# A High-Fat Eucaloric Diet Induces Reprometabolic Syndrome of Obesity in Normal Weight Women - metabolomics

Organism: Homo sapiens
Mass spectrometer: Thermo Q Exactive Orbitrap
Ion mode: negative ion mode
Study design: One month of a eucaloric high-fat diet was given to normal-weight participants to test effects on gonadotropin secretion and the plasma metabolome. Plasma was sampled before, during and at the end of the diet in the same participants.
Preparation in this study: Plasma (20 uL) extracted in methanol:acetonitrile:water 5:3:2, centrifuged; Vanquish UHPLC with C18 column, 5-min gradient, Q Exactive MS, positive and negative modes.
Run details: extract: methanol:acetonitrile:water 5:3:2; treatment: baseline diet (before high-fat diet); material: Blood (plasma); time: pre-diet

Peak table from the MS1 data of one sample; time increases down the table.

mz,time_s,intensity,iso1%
599.545,187,2.2e5,-
134.046,187,1.2e5,-
688.582,187,1.2e5,-
867.595,187,1.1e5,-
785.670,187,1.0e5,-
617.483,187,8.9e4,-
752.554,187,8.4e4,-
151.070,187,8.2e4,-
392.284,187,7.5e4,-
176.065,187,6.5e4,-
267.100,187,1.1e5,-
137.071,187,9.1e4,-
198.042,187,7.7e4,-
149.035,187,6.3e4,-
115.039,188,1.0e5,-
119.932,188,6.6e4,-
389.276,188,6.5e4,-
474.389,188,6.1e4,-
160.087,188,9.1e4,-
246.100,188,7.9e4,-
309.174,188,6.2e4,-
317.127,189,8.5e4,-
100.925,189,8.4e4,-
162.086,189,7.2e4,-
119.035,189,4.0e5,-
425.364,189,2.0e5,29
318.122,189,7.4e4,-
294.111,189,6.7e4,-
239.069,189,6.6e4,-
114.008,189,1.0e5,-
153.030,189,8.6e4,-
389.289,189,8.1e4,-
147.055,190,9.2e4,-
134.893,190,6.9e4,-
137.082,191,1.0e5,-
599.545,191,2.5e5,-
417.323,191,1.4e5,-
535.406,191,1.3e5,-
128.009,191,1.1e5,-
573.453,191,9.7e4,-
94.979,191,9.6e4,-
160.936,191,7.1e4,-
521.388,191,6.8e4,-
116.924,192,3.8e5,-
185.065,192,8.4e4,-
239.060,192,1.2e5,-
365.219,192,9.5e4,-
867.595,192,9.3e4,-
834.529,192,7.0e4,-
765.556,192,6.7e4,-
780.576,192,6.2e4,-
295.264,192,3.3e5,25
613.560,192,1.9e5,-
133.943,192,1.1e5,-
206.068,192,1.0e5,-
206.076,192,1.0e5,-
580.361,192,9.8e4,-
124.998,192,8.4e4,-
702.543,192,7.0e4,-
201.906,192,6.6e4,-
277.096,193,9.3e4,-
284.127,193,7.4e4,-
169.061,193,6.2e4,-
76.986,193,1.0e5,-
230.068,193,1.0e5,-
137.071,193,7.7e4,-
116.936,193,6.5e4,-
701.541,194,9.3e4,-
139.014,194,7.2e4,-
226.073,194,1.6e5,-
203.068,194,1.2e5,-
265.121,194,1.2e5,-
137.939,194,1.1e5,-
245.116,194,1.0e5,-
190.062,194,1.0e5,-
117.931,194,1.0e5,-
205.966,194,9.3e4,-
185.070,194,9.2e4,-
346.154,194,9.1e4,-
449.364,194,7.0e4,-
474.388,194,6.9e4,-
509.362,194,6.8e4,-
292.132,195,1.3e5,-
149.035,195,9.1e4,-
241.217,195,8.3e4,-
66.016,195,7.3e4,-
216.052,195,6.9e4,-
309.174,195,6.5e4,-
282.252,195,5.7e4,-
167.020,196,1.6e5,-
296.127,196,1.0e5,-
176.065,196,9.2e4,-
280.095,196,8.0e4,-
617.482,196,5.9e4,-
106.036,196,4.1e5,-
367.262,196,6.6e4,-
106.051,196,6.3e4,-
116.923,197,3.8e5,-
573.453,197,1.6e5,33
89.023,197,7.2e4,-
73.028,197,6.3e4,-
441.395,197,1.0e5,-
117.931,197,7.9e4,-
116.940,197,4.8e4,-
162.086,198,1.0e5,-
309.122,198,8.0e4,-
167.035,198,6.6e4,-
80.000,198,6.8e4,-
583.257,198,4.3e5,36
295.264,198,2.0e5,-
201.053,199,6.4e4,-
268.096,199,1.3e5,-
269.116,199,1.2e5,-
94.979,199,7.7e4,-
213.097,199,7.3e4,-
112.014,199,6.6e4,-
128.009,199,6.3e4,-
189.089,199,2.0e5,-
213.078,199,9.8e4,-
284.127,199,9.3e4,-
106.052,199,8.6e4,-
140.939,199,8.2e4,-
295.143,199,6.8e4,-
257.079,199,6.4e4,-
162.054,199,5.9e4,-
149.035,200,7.5e4,-
852.576,200,6.6e4,-
116.923,201,3.5e5,-
259.095,201,9.2e4,-
92.013,201,6.9e4,-
154.040,201,1.2e5,-
319.143,201,1.2e5,-
207.088,201,1.0e5,-
280.095,201,1.0e5,-
254.080,201,1.0e5,-
137.071,201,9.6e4,-
236.094,201,9.6e4,-
153.030,201,9.2e4,-
130.027,201,9.1e4,-
205.966,201,9.0e4,-
277.185,201,8.5e4,-
246.100,201,8.2e4,-
256.132,201,8.0e4,-
861.551,201,7.9e4,-
175.081,201,6.6e4,-
124.058,201,6.2e4,-
294.111,202,8.0e4,-
168.077,202,7.1e4,-
148.070,202,2.2e5,-
151.050,202,1.6e5,-
320.138,202,1.1e5,-
140.024,202,8.8e4,-
215.094,202,7.9e4,-
186.086,202,6.1e4,-
244.095,202,5.5e4,-
134.054,202,3.3e5,-
85.003,202,2.6e5,-
93.027,202,1.9e5,-
151.070,202,8.4e4,-
128.009,202,7.3e4,-
249.089,203,1.9e5,-
344.138,203,9.8e4,-
574.456,203,7.0e4,-
206.076,203,7.8e4,-
241.217,204,5.9e4,-
121.998,204,1.8e5,-
92.013,204,5.7e4,-
228.100,204,3.0e5,-
120.043,204,1.4e5,-
236.069,204,9.7e4,-
201.052,204,8.9e4,-
225.053,204,6.8e4,-
115.039,204,5.1e4,-
495.406,205,2.1e5,-
248.080,205,1.4e5,-
117.932,205,8.4e4,-
211.081,205,7.4e4,-
137.071,205,6.4e4,-
154.025,205,6.0e4,-
76.986,205,1.0e5,-
79.029,206,2.2e5,-
133.943,206,8.5e4,-
163.098,206,6.0e4,-
206.068,206,9.3e4,-
117.931,206,5.5e4,-
176.065,206,5.0e4,-
138.030,207,4.0e5,-
163.025,207,2.8e5,-
80.000,207,1.8e5,-
172.026,207,1.6e5,-
160.025,207,9.1e4,-
149.009,207,8.9e4,-
82.016,207,7.8e4,-
220.084,207,6.6e4,-
417.324,207,6.1e4,-
351.252,207,2.2e5,-
402.313,207,1.0e5,-
137.082,207,9.7e4,-
70.816,207,9.3e4,-
96.019,207,9.2e4,-
381.313,207,8.2e4,-
221.058,207,7.6e4,-
757.657,207,1.0e5,-
187.037,207,6.9e4,-
445.372,208,7.9e4,-
116.034,208,5.5e4,-
344.138,208,8.2e4,-
148.087,208,6.2e4,-
100.022,208,6.0e4,-
84.008,209,3.0e5,-
72.992,209,1.6e5,-
100.039,209,1.5e5,-
141.029,209,1.1e5,-
199.098,209,1.0e5,-
127.014,209,9.2e4,-
246.100,209,8.3e4,-
117.931,209,8.1e4,-
116.934,209,8.0e4,-
254.080,209,7.7e4,-
112.014,209,7.5e4,-
71.012,209,6.6e4,-
89.013,209,4.3e5,-
131.043,209,3.9e5,-
137.046,209,2.9e5,-
116.923,209,2.7e5,-
254.116,209,2.6e5,-
115.029,209,2.5e5,-
158.054,209,2.4e5,-
242.116,209,1.7e5,-
267.112,209,1.5e5,-
303.112,209,1.1e5,-
203.104,209,1.0e5,-
190.109,209,9.3e4,-
175.081,209,8.4e4,-
453.271,209,6.6e4,-
92.013,209,6.5e4,-
228.108,209,6.1e4,-
158.059,209,5.9e4,-
323.138,209,5.7e4,-
151.070,209,8.5e4,-
220.084,209,6.3e4,-
866.593,209,5.5e4,-
612.386,210,8.8e4,-
129.054,210,7.5e4,-
768.546,210,7.3e4,-
139.061,210,7.1e4,-
688.582,210,6.4e4,-
137.054,210,9.5e4,-
346.154,210,9.1e4,-
109.998,210,7.6e4,-
105.019,210,7.4e4,-
128.009,210,6.4e4,-
175.073,210,5.7e4,-
123.019,210,2.9e5,-
93.019,210,1.3e5,-
206.076,211,7.3e4,-
184.026,211,6.7e4,-
295.143,212,8.6e4,-
253.217,212,8.0e4,-
153.030,212,7.8e4,-
598.371,212,7.4e4,-
330.122,212,7.2e4,-
133.944,212,7.1e4,-
202.037,212,6.9e4,-
551.363,212,6.5e4,-
141.066,212,5.9e4,-
779.574,212,8.5e4,-
595.495,212,7.9e4,-
111.038,212,7.4e4,-
65.997,214,4.2e5,-
102.008,214,2.3e5,-
119.048,214,2.0e5,-
144.043,214,1.9e5,-
177.041,214,1.8e5,-
108.046,214,1.5e5,-
128.024,214,1.1e5,-
221.058,214,8.8e4,-
175.081,214,6.7e4,-
129.019,214,6.5e4,-
201.041,214,6.2e4,-
150.049,214,5.9e4,-
176.065,214,5.7e4,-
171.042,214,6.9e4,-
71.012,214,5.9e4,-
168.031,215,1.2e5,-
147.075,215,7.0e4,-
207.088,215,6.8e4,-
238.110,215,6.6e4,-
194.047,215,6.2e4,-
229.084,215,3.3e5,-
162.030,215,1.5e5,-
123.038,215,1.3e5,-
148.014,215,1.3e5,-
145.038,215,1.2e5,-
148.025,215,9.1e4,-
82.016,215,8.7e4,-
202.037,215,6.9e4,-
137.939,215,6.6e4,-
109.014,215,6.1e4,-
112.003,215,6.0e4,-
150.030,215,3.8e5,-
240.100,215,3.4e5,-
176.057,215,2.7e5,-
187.081,215,2.5e5,-
160.070,215,1.9e5,-
164.057,215,1.5e5,-
128.009,215,8.7e4,-
149.035,215,8.2e4,-
151.070,215,8.0e4,-
124.058,215,6.2e4,-
334.154,215,5.9e4,-
106.051,216,9.7e4,-
139.061,217,7.6e4,-
106.037,217,3.5e5,-
109.003,217,2.0e5,-
106.003,217,1.9e5,-
190.036,217,1.1e5,-
306.122,217,1.1e5,-
94.028,217,9.8e4,-
103.016,217,9.7e4,-
109.998,217,8.4e4,-
106.028,217,8.3e4,-
105.019,217,6.3e4,-
107.031,217,5.6e4,-
186.066,217,5.2e4,-
119.024,218,3.5e5,-
144.019,218,2.7e5,-
185.046,218,1.8e5,-
212.057,218,1.6e5,-
121.003,218,1.5e5,-
133.998,218,1.4e5,-
253.085,218,1.3e5,-
77.013,218,1.1e5,-
216.052,218,1.0e5,-
194.047,218,8.8e4,-
195.042,218,8.6e4,-
688.582,218,7.7e4,-
106.047,218,7.4e4,-
158.059,218,7.3e4,-
160.051,218,3.5e5,-
279.112,218,2.8e5,-
250.085,218,2.4e5,-
253.121,218,2.1e5,-
222.078,218,1.7e5,-
212.069,218,1.7e5,-
226.092,218,1.6e5,-
214.084,218,1.6e5,-
208.062,218,1.5e5,-
189.041,218,1.4e5,-
281.127,218,1.4e5,-
253.104,218,1.3e5,-
284.127,218,1.2e5,-
145.059,218,1.2e5,-
311.296,218,1.2e5,-
167.035,218,1.2e5,-
309.122,218,1.1e5,-
671.351,218,1.1e5,-
218.068,218,1.1e5,-
238.093,218,1.0e5,-
294.111,218,1.0e5,-
702.597,218,9.9e4,-
344.138,218,9.7e4,-
149.054,218,9.6e4,-
594.376,218,9.0e4,-
280.096,218,8.8e4,-
611.330,218,8.4e4,-
160.087,218,7.9e4,-
294.123,218,7.2e4,-
346.154,218,7.1e4,-
271.095,218,6.8e4,-
258.100,218,6.7e4,-
240.108,218,6.4e4,-
657.336,218,5.8e4,-
192.052,218,5.5e4,-
277.096,218,1.5e5,-
256.095,218,1.2e5,-
319.143,218,1.1e5,-
154.025,218,6.5e4,-
94.979,219,7.0e4,-
173.065,219,2.3e5,-
153.029,219,5.7e4,-
135.038,219,1.1e5,-
123.030,220,3.7e5,-
121.027,220,2.8e5,-
156.031,220,2.0e5,-
171.030,220,1.6e5,-
175.025,220,1.4e5,-
142.015,220,1.1e5,-
124.998,220,9.1e4,-
140.009,220,8.7e4,-
206.076,220,7.7e4,-
128.009,220,7.5e4,-
160.014,220,7.2e4,-
132.019,220,4.0e5,-
141.020,220,3.8e5,-
197.057,220,2.8e5,-
135.019,220,1.9e5,-
158.035,220,1.8e5,-
195.067,220,1.6e5,-
114.008,220,1.4e5,-
